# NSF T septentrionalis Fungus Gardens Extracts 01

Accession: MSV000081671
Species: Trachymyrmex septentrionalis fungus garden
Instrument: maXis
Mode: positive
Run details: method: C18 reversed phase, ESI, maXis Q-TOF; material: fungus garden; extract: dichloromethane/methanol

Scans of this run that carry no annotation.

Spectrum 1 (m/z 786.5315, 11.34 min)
(439.198, 9)
(495.266, 38)
(496.273, 14)
(551.328, 100)
(552.329, 28)
(607.391, 68)
(608.391, 43)
(609.390, 12)
(663.459, 28)
(664.453, 9)

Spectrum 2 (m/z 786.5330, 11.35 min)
(184.076, 6)
(495.271, 32)
(551.327, 100)
(552.335, 33)
(607.387, 81)
(608.394, 48)
(609.398, 9)
(663.458, 26)
(664.453, 8)
(705.508, 5)

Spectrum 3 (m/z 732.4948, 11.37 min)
(495.254, 7)
(496.267, 8)
(551.331, 17)
(607.398, 9)
(664.455, 5)
(688.428, 7)
(721.901, 5)
(728.484, 69)
(729.485, 100)
(730.502, 14)

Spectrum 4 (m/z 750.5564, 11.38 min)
(291.233, 7)
(579.369, 43)
(580.359, 20)
(581.325, 16)
(607.404, 12)
(608.379, 12)
(623.548, 8)
(705.504, 100)
(706.503, 43)
(707.510, 11)

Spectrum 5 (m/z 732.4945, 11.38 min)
(269.237, 4)
(551.323, 7)
(591.536, 5)
(671.400, 4)
(687.434, 5)
(719.504, 4)
(728.487, 58)
(729.489, 100)
(730.494, 28)
(730.549, 5)

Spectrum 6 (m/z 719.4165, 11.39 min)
(453.217, 22)
(454.216, 5)
(495.264, 14)
(551.329, 13)
(579.359, 47)
(580.360, 11)
(607.388, 8)
(705.499, 100)
(706.502, 13)
(719.416, 37)

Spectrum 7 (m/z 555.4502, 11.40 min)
(205.194, 17)
(261.122, 41)
(299.055, 15)
(373.196, 15)
(401.281, 48)
(402.285, 13)
(415.299, 47)
(465.375, 17)
(553.346, 14)
(555.454, 100)

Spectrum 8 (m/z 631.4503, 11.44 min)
(202.069, 16)
(218.156, 17)
(225.044, 14)
(282.282, 14)
(285.244, 15)
(313.272, 14)
(365.144, 18)
(563.458, 100)
(564.463, 58)
(616.357, 14)

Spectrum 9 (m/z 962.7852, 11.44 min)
(255.249, 9)
(309.280, 73)
(310.278, 23)
(311.294, 100)
(312.306, 9)
(313.298, 11)
(353.305, 9)
(367.121, 10)
(961.219, 11)
(962.778, 14)

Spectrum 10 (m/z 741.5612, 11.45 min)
(167.994, 27)
(191.148, 13)
(269.245, 9)
(439.217, 10)
(706.557, 10)
(738.622, 17)
(739.461, 13)
(739.583, 10)
(739.643, 16)
(741.561, 100)

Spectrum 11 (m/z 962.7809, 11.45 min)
(242.098, 7)
(255.128, 7)
(273.261, 8)
(309.275, 94)
(310.279, 27)
(311.295, 100)
(312.300, 20)
(960.152, 6)
(960.680, 6)
(962.789, 20)

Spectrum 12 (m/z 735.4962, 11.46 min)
(209.090, 12)
(593.380, 26)
(651.359, 11)
(703.465, 100)
(704.463, 38)
(719.515, 47)
(732.606, 13)
(733.448, 12)
(733.508, 12)
(735.487, 18)

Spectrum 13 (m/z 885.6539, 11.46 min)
(182.194, 19)
(183.189, 15)
(187.174, 16)
(233.172, 16)
(299.250, 14)
(301.247, 15)
(314.273, 16)
(335.171, 17)
(816.560, 17)
(885.657, 100)

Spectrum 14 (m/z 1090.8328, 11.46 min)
(239.149, 20)
(289.254, 18)
(307.262, 90)
(308.267, 53)
(309.279, 100)
(310.288, 36)
(395.321, 34)
(439.343, 15)
(441.162, 15)
(1090.836, 51)

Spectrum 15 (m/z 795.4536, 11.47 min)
(303.163, 6)
(496.263, 6)
(705.505, 26)
(706.494, 8)
(707.504, 5)
(708.496, 6)
(727.484, 31)
(728.498, 18)
(793.494, 8)
(795.451, 100)

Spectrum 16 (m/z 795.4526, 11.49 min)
(438.244, 5)
(454.794, 6)
(636.547, 5)
(670.413, 11)
(697.479, 5)
(727.490, 16)
(728.474, 7)
(755.505, 6)
(793.500, 7)
(795.457, 100)

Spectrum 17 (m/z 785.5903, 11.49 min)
(203.179, 6)
(409.347, 6)
(527.351, 7)
(529.387, 8)
(701.426, 6)
(705.498, 9)
(705.541, 7)
(727.482, 64)
(728.486, 23)
(785.591, 100)

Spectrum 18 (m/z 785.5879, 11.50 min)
(194.997, 10)
(366.216, 11)
(579.354, 17)
(705.499, 13)
(706.516, 9)
(727.480, 77)
(728.489, 35)
(729.501, 10)
(741.509, 10)
(785.583, 100)

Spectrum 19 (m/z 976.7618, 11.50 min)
(281.242, 15)
(283.263, 100)
(284.263, 6)
(289.247, 5)
(295.241, 5)
(307.263, 60)
(308.260, 7)
(309.277, 5)
(363.200, 6)
(371.313, 5)

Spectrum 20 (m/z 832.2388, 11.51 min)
(239.095, 33)
(281.050, 23)
(299.061, 69)
(355.069, 100)
(356.070, 21)
(359.028, 20)
(415.034, 28)
(705.504, 23)
(829.615, 82)
(830.618, 40)

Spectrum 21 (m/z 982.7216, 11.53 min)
(239.105, 7)
(284.030, 8)
(284.264, 8)
(308.264, 11)
(429.133, 7)
(476.212, 7)
(574.517, 7)
(577.035, 8)
(978.865, 8)
(982.722, 100)

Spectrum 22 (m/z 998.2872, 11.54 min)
(299.062, 53)
(307.263, 22)
(309.281, 31)
(355.068, 100)
(356.070, 51)
(359.025, 40)
(371.096, 33)
(372.101, 20)
(429.087, 40)
(445.121, 20)

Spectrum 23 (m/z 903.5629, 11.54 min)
(309.276, 30)
(355.066, 43)
(429.086, 25)
(565.237, 33)
(581.280, 23)
(607.262, 21)
(625.261, 100)
(626.271, 23)
(885.550, 58)
(903.556, 81)

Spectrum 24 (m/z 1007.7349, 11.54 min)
(307.262, 10)
(308.265, 15)
(309.279, 22)
(310.285, 7)
(311.291, 4)
(356.077, 4)
(1003.791, 4)
(1005.247, 6)
(1005.301, 4)
(1007.737, 100)

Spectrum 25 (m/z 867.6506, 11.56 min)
(255.230, 7)
(256.233, 6)
(308.184, 6)
(309.273, 7)
(313.113, 8)
(703.520, 7)
(728.494, 7)
(729.491, 7)
(863.599, 6)
(867.650, 100)

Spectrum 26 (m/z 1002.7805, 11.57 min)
(291.277, 3)
(307.262, 92)
(308.268, 24)
(309.279, 100)
(310.283, 22)
(351.286, 7)
(355.071, 6)
(356.067, 3)
(359.028, 2)
(1002.782, 13)

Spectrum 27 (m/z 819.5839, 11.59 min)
(341.153, 16)
(341.198, 13)
(346.178, 15)
(579.353, 21)
(650.432, 14)
(677.223, 16)
(705.501, 37)
(706.508, 14)
(817.595, 51)
(819.593, 100)

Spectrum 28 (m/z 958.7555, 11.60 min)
(233.174, 2)
(291.265, 3)
(307.263, 75)
(308.267, 20)
(309.278, 100)
(310.282, 18)
(311.289, 6)
(333.279, 2)
(942.598, 2)
(958.763, 8)

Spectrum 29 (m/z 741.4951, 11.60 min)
(297.307, 4)
(546.458, 4)
(577.663, 4)
(580.368, 3)
(625.512, 3)
(738.621, 7)
(739.482, 7)
(739.616, 4)
(739.646, 5)
(741.497, 100)

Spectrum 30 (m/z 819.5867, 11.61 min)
(255.230, 58)
(281.246, 47)
(283.262, 46)
(309.276, 28)
(699.981, 17)
(705.497, 39)
(706.508, 22)
(707.494, 19)
(817.595, 30)
(819.590, 100)
